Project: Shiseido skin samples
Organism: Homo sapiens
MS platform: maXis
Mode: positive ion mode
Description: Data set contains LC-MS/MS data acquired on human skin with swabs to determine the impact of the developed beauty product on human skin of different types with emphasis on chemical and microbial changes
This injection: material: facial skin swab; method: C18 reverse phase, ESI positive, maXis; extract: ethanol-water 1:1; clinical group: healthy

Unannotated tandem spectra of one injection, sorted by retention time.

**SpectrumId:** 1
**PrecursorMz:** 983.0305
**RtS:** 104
m/z  RelativeIntensity
225.1077  159
250.2450  108
451.4889  104
474.9503  66
627.7242  122
773.8397  124
789.9848  82
903.7812  106
918.7919  110
922.0031  999
923.0033  110
923.1165  53
944.0069  201
944.0496  91
945.0106  113
948.3343  137
950.4843  86
979.9893  100

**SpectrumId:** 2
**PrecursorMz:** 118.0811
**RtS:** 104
m/z  RelativeIntensity
115.5021  71
118.0840  999

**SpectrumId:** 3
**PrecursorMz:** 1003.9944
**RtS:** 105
m/z  RelativeIntensity
299.1175  39
413.9596  37
467.9069  90
556.8141  141
560.1872  55
621.9103  128
677.9800  122
685.2067  110
786.2583  37
932.6200  94
943.9876  999
944.1033  96
944.9871  516
945.1552  104
945.9590  73
946.9844  104
970.0773  69

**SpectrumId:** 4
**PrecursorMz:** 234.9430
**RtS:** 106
m/z  RelativeIntensity
150.9219  666
157.0795  806
176.9375  741
207.0420  999
210.9570  859
216.9404  892

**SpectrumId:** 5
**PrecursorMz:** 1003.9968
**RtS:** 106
m/z  RelativeIntensity
84.9114  42
515.9254  168
540.1680  127
572.9831  77
648.7938  220
681.6636  121
778.6313  67
784.7521  148
815.7199  281
844.6464  117
881.9959  101
889.6744  105
924.0303  220
943.9868  999
944.1050  81
944.9725  174
945.0314  89
946.0070  71
1001.5489  77

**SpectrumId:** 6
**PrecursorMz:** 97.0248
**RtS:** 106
m/z  RelativeIntensity
97.0103  999

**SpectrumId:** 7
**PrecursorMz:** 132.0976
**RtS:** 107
m/z  RelativeIntensity
86.0966  221
113.9602  772
125.1538  40
132.0998  999

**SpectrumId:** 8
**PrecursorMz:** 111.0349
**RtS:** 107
m/z  RelativeIntensity
81.5195  66
82.7042  19
90.5218  135
97.0260  54
98.5119  413
99.5300  999
99.5854  150
108.5357  368
109.0347  14

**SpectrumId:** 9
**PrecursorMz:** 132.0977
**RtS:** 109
m/z  RelativeIntensity
78.0525  45
86.0956  190
113.9633  175
132.0989  999

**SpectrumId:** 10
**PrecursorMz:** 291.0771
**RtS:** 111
m/z  RelativeIntensity
123.0449  313
124.0468  273
132.0608  193
139.0369  999
143.0490  249
147.0289  265
147.0454  209
160.0603  222
161.0589  171
165.0555  412
173.9934  292
177.0498  249
193.8824  268
195.0245  217
197.0221  158
205.0719  134
207.0651  672
238.8997  177
241.8863  278
250.9508  201
260.9103  324
261.0361  244
273.1808  209

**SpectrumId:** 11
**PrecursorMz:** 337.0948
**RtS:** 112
m/z  RelativeIntensity
254.8897  165
285.0372  153
292.9339  143
317.3757  197
324.8871  194
326.9315  286
332.3648  73
335.1736  999
335.2164  165
335.2409  394
335.2958  277

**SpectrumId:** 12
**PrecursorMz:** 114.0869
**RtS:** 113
m/z  RelativeIntensity
102.5087  172
114.0889  999

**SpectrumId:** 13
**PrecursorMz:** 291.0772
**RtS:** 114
m/z  RelativeIntensity
123.0426  594
124.0372  37
139.0385  999
139.0657  55
140.0468  64
147.0413  119
161.0581  90
162.0677  34
163.0375  58
165.0530  55
166.0564  37
188.0698  58
189.0488  36
193.9402  41
205.0820  49
207.0577  70
214.9229  42
217.0191  62
231.0663  36
245.0827  64
248.9984  46
249.0683  33
260.0640  58
262.9155  56
275.0501  15
281.7115  20
284.9259  59
289.3060  17

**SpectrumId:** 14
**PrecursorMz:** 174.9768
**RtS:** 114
m/z  RelativeIntensity
106.9873  562
125.0032  999
138.9591  375
146.0271  522
158.0005  471

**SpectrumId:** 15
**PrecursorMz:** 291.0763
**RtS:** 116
m/z  RelativeIntensity
119.0503  69
123.0426  999
124.0508  145
139.0392  745
140.0447  128
140.1572  57
147.0414  307
151.0352  19
153.0539  92
160.0505  80
161.0554  145
163.0383  95
165.0538  295
166.0572  47
179.0675  103
189.0493  100
192.0286  61
207.0699  149
249.0709  76
257.1848  56
273.0781  214
274.0775  92

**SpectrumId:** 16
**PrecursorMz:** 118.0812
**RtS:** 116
m/z  RelativeIntensity
117.9588  141
118.0336  143
118.0851  999

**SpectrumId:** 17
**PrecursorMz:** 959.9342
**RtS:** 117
m/z  RelativeIntensity
229.9164  580
375.9342  910
458.7490  339
562.8131  535
582.5682  687
701.9308  723
705.0634  651
730.1978  999
747.8386  330
791.6665  669
796.9549  125
877.8480  571
903.0109  375
916.8589  161
922.0992  517
943.4816  526
950.7520  455
957.9689  785

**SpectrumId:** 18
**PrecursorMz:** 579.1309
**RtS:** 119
m/z  RelativeIntensity
127.0379  702
139.0398  713
163.0479  451
166.0574  765
168.9618  707
203.0327  422
225.0508  422
233.0512  576
248.0593  913
258.0606  519
259.0575  439
275.0515  531
283.0661  428
283.8503  462
287.0571  999
291.1028  377
357.0396  531
368.8793  422
381.1168  399
409.0927  999
410.0942  462
415.7954  508
427.1078  656
430.8195  662
433.0851  457
453.1150  571
531.1337  399
559.9778  388

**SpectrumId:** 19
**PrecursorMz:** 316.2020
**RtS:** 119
m/z  RelativeIntensity
105.0352  198
140.0439  198
176.0880  149
187.1398  158
203.1383  126
216.1195  999
225.0837  102
254.9222  219
269.9212  240
273.0061  219
293.1752  130
295.9587  193
299.0930  179
308.9041  170

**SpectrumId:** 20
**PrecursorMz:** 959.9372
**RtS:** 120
m/z  RelativeIntensity
158.0951  139
240.9979  620
245.0376  829
329.1489  495
350.9707  612
364.9506  387
488.0467  139
498.2519  240
601.1187  310
605.7037  147
710.3287  759
711.1135  387
735.5807  480
760.5479  682
825.9874  356
893.8552  263
912.2865  697
946.9595  201
950.4756  495
957.9865  999

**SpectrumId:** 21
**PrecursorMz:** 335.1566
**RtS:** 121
m/z  RelativeIntensity
107.0915  521
139.0397  999
153.0223  718
197.1515  514
242.9064  823
290.8929  310
307.1352  697
315.9049  380
316.9696  401
331.2219  359
333.1048  486

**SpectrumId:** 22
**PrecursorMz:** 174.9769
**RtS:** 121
m/z  RelativeIntensity
106.9899  235
109.0588  91
138.9570  500
141.0450  591
156.9747  999

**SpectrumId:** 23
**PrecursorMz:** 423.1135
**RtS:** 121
m/z  RelativeIntensity
123.0436  227
127.0369  108
130.1139  18
131.0034  83
139.0379  420
140.0352  100
165.0546  249
182.0536  61
193.0740  57
225.1158  47
242.1841  92
264.0312  67
291.0847  999
292.0956  121
310.8309  19
316.2938  22
331.2148  69
341.0611  100
359.2163  51
406.1639  26

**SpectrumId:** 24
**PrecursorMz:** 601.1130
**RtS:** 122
m/z  RelativeIntensity
215.0155  161
219.1026  588
257.0393  274
273.1059  741
311.0442  395
313.0660  684
313.0882  443
315.0092  145
380.1922  387
386.9470  403
387.0688  645
404.8519  379
404.8862  443
405.0915  588
413.1768  910
447.0643  677
449.1278  757
454.0930  539
456.0452  636
465.8130  999
466.0934  781
479.0683  677
483.1001  765
508.9144  467
522.0904  862
574.2540  451
593.9147  274

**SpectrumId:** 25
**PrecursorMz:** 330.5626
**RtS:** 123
m/z  RelativeIntensity
123.0399  256
139.0414  999
140.0361  321
160.9894  208
167.0679  217
195.9985  256
231.9350  182
234.8597  234
234.9319  146
235.0394  493
252.0526  350
252.2441  198
256.1844  399
258.2313  97
270.2708  211
281.9122  363
291.0840  272
311.0119  214
312.1206  58
312.9286  175
313.0620  305
315.0373  224
319.0622  344
328.9472  234

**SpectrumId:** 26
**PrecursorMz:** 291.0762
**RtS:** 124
m/z  RelativeIntensity
119.0494  29
123.0438  509
124.0468  37
127.0382  19
127.0563  15
139.0381  999
140.0429  53
147.0452  61
149.0951  15
151.0362  75
153.0412  27
161.0582  71
163.0415  34
165.0544  339
166.0589  39
169.0288  20
169.0525  42
179.0338  20
179.0721  50
180.0707  19
181.0485  22
203.0711  28
207.0655  133
227.0219  17
231.1628  19
242.1078  16
256.0741  16
273.0799  55

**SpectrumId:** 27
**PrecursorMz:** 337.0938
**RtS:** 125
m/z  RelativeIntensity
139.0357  340
169.0752  207
175.1238  109
224.1157  294
254.8978  138
270.9149  322
273.0536  173
284.8905  170
320.1855  294
334.9777  225
335.1678  999

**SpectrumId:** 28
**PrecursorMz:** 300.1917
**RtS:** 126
m/z  RelativeIntensity
133.0836  140
165.1271  124
178.1136  131
239.1340  133
252.9191  129
259.2039  96
280.9048  131
283.1748  999
283.2286  139
284.1886  127
285.1801  94
286.8866  126
288.9388  153

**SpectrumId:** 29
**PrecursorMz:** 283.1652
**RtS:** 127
m/z  RelativeIntensity
109.0285  202
133.0843  999
177.1098  197
202.9919  142
203.9489  180
211.9544  257
221.1456  360
225.9554  205
234.9311  222
258.0905  170
265.2447  135
267.0817  142
283.1680  497

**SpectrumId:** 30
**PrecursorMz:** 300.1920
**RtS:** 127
m/z  RelativeIntensity
107.0691  133
137.0578  104
196.8996  56
197.1163  104
197.1326  131
212.8636  162
212.9147  94
215.2669  33
230.9211  94
232.0183  169
238.1399  127
260.1608  149
265.0519  42
283.0179  80
283.1445  113
283.1718  999
284.0440  36
284.1799  316
300.1952  251

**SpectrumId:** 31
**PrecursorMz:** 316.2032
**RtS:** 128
m/z  RelativeIntensity
102.0891  999
123.1184  252
149.0613  337
169.1575  268
200.1125  224
227.1694  189
233.0720  230
255.9238  57
265.7841  230
269.0829  63
279.0449  265
287.1100  284
297.1793  312
300.0537  180
303.1053  60
314.1628  180

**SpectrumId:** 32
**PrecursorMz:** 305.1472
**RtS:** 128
m/z  RelativeIntensity
137.0568  999
137.1140  360
139.0380  434
143.1085  447
185.0822  516
220.0610  283
242.0872  420
252.1267  274
263.9042  342
269.9153  351
269.9550  256
282.0422  347

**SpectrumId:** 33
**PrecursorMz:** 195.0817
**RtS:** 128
m/z  RelativeIntensity
138.0673  999
158.9388  87
165.0083  131
175.9827  247
176.9777  999
178.0031  337
178.9728  186
190.9678  189

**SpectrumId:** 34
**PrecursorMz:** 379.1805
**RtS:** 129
m/z  RelativeIntensity
199.1309  94
258.0844  114
286.3423  20
317.0488  81
318.2242  999
318.9757  43
319.2327  307
319.8838  27
320.2198  111
328.9197  111
330.0575  57
341.2273  28
344.8030  72
345.0982  49
348.8759  43
350.1685  113

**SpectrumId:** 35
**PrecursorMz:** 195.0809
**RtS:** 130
m/z  RelativeIntensity
110.0694  245
138.0658  999
139.0676  298
153.0183  112
154.9903  138
158.1523  93
158.9931  229
168.9650  120
176.9798  218
176.9915  232

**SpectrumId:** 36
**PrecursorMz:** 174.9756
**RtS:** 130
m/z  RelativeIntensity
78.9217  999
133.0825  515
138.9618  397
151.0098  143
155.9704  975
156.9592  412
161.9852  262
163.0298  634

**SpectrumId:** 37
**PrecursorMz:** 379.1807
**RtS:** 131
m/z  RelativeIntensity
84.0835  111
181.0474  88
188.9627  68
199.1318  931
199.1701  120
200.1366  374
255.0514  41
287.1154  63
318.1901  79
318.2291  999
318.2822  45
318.7283  32
319.2316  383
321.2368  103
321.8909  95
332.2206  29
341.8684  45
348.8586  130
349.2253  116
362.1824  63
367.2313  68
375.4500  52

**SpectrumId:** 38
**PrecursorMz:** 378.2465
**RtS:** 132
m/z  RelativeIntensity
101.0571  38
168.0494  27
181.1168  27
186.0828  39
199.1350  456
200.1362  76
201.1373  22
230.9312  33
245.0345  35
252.1281  43
259.1633  37
263.8772  39
266.8484  45
290.9015  43
295.8858  33
310.0408  44
312.0441  24
315.6698  46
318.2261  999
319.2291  108
336.2402  19
336.9025  24
344.4277  41
349.1167  30
359.2401  31
370.3819  23
375.8416  15

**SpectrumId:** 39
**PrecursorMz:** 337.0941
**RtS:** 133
m/z  RelativeIntensity
128.1055  832
152.0414  558
185.0762  588
240.8984  793
249.1400  558
257.0394  754
261.1639  705
267.1585  832
275.9846  999
277.1165  656
293.1626  627
294.9133  509
317.0630  470
335.1215  636

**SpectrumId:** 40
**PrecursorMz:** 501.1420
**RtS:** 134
m/z  RelativeIntensity
115.1126  686
135.0448  880
183.8969  728
229.0716  694
271.0786  728
285.0176  855
317.0916  508
318.0809  542
329.0677  550
363.9138  660
374.1093  779
389.1355  415
403.3771  728
413.1194  956
433.1722  457
440.1863  787
450.8325  500
454.8264  575
458.7870  821
466.2746  719
471.1187  322
479.0425  491
482.9496  516
494.1997  872
498.1598  999
498.6554  457
498.9893  762
499.1467  753

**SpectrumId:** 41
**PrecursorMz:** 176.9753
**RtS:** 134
m/z  RelativeIntensity
125.0034  999
131.9701  694
139.9499  933
140.9527  182
158.0100  801
158.9705  512

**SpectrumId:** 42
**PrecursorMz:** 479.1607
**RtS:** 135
m/z  RelativeIntensity
103.0342  265
141.0546  288
163.0650  240
167.0676  371
168.0995  203
182.0625  260
185.0800  873
191.0709  234
195.0617  250
197.0826  296
209.0833  999
210.0797  188
227.0910  574
236.0681  412
259.9636  216
281.1014  590
281.2943  206
294.0415  227
299.1128  391
305.1004  263
317.1117  327
319.9583  219
377.0627  309
386.0688  237
389.9956  270
425.1385  216
452.2667  260
477.2732  188

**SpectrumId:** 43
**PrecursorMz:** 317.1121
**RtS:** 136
m/z  RelativeIntensity
115.0419  340
133.0482  223
151.0502  276
167.0709  233
175.0730  231
178.0847  218
182.0544  231
194.0541  999
195.0625  358
197.0754  515
197.1051  208
209.0782  700
210.0898  299
214.0554  281
214.9130  238
217.9517  251
224.0795  254
224.8913  249
227.0942  515
242.1306  226
248.0635  213
251.0879  208
263.0868  426
264.0918  236
281.1016  545
297.9083  208
299.1153  269
301.1135  302

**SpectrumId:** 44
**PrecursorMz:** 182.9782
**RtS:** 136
m/z  RelativeIntensity
90.9483  214
130.9706  120
143.9993  189
146.9946  164
153.0498  242
153.1135  197
159.9688  999
170.0554  222

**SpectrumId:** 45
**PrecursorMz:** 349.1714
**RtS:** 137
m/z  RelativeIntensity
125.0629  128
151.0884  86
153.0502  101
154.0619  82
170.0441  51
171.1168  66
179.0544  93
184.8933  71
185.0782  999
186.0833  103
186.8919  47
187.0903  117
196.0648  149
208.0890  70
211.0676  82
218.1085  77
221.0806  108
222.0756  78
247.1068  73
260.9601  74
270.8672  59
284.1297  77
302.9248  75
332.8861  56

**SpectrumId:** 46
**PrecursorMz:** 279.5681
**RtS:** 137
m/z  RelativeIntensity
97.0252  465
149.0089  231
153.0506  458
166.0624  192
170.0641  279
170.9950  189
177.0083  237
185.0838  547
186.0903  371
193.0934  281
194.0681  247
199.0040  313
201.0362  281
203.0181  250
220.0440  216
223.0322  202
223.0607  302
231.0163  260
232.0596  839
237.0660  218
259.0600  999
260.0930  221
261.0245  460
268.0283  229
268.0714  946
272.2040  381
273.0351  237
277.0764  731

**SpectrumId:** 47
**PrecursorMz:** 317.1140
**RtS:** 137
m/z  RelativeIntensity
91.0519  302
152.0657  270
154.0616  267
167.0315  344
167.0646  213
178.0682  237
179.0339  409
181.0494  285
182.0942  222
186.0843  231
197.0818  270
199.1707  246
201.9516  231
203.0783  439
205.0625  255
209.0776  999
209.1143  243
210.0863  373
219.0759  261
227.0893  667
228.0849  397
236.0641  471
240.8965  326
263.0882  442
268.2022  264
281.1015  705
293.0298  240
315.1788  240

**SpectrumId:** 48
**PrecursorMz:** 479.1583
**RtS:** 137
m/z  RelativeIntensity
133.0470  444
163.0352  246
168.0759  813
180.0347  391
185.0792  731
186.0461  242
186.0733  272
194.0502  362
197.0810  682
201.1159  250
206.0594  246
209.0811  954
227.0928  999
228.1020  764
247.0996  287
281.1034  690
282.0779  257
287.0638  324
295.0998  253
303.0770  339
317.1218  597
376.8123  246
389.0630  261
413.2711  302
426.9634  436
434.1750  310
463.8311  261
471.9604  447

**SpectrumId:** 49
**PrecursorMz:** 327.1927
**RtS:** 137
m/z  RelativeIntensity
89.0597  385
133.0815  999
167.0398  511
178.0980  494
192.8713  500
215.1068  207
215.1327  350
216.0358  109
239.1490  482
240.8972  545
252.8690  465
254.8733  293
260.8983  838
268.0559  362
270.2559  448
277.0760  741
278.1549  138
290.9661  339
292.0924  264
296.9185  304
303.1712  98
309.9948  218
318.9084  390

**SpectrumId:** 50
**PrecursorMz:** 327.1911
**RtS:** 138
m/z  RelativeIntensity
89.0583  999
133.0830  911
147.1156  466
169.0980  401
177.1135  593
178.1158  384
181.0956  247
207.1166  692
221.1331  274
229.1531  401
240.9054  340
298.9146  505
303.0450  571
305.8893  538
310.2254  236
311.1674  313
325.0744  198
325.1574  593

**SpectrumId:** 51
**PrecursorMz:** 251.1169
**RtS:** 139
m/z  RelativeIntensity
198.9285  448
203.9930  156
216.9391  172
220.8974  281
232.9236  86
234.9511  999
238.0749  170
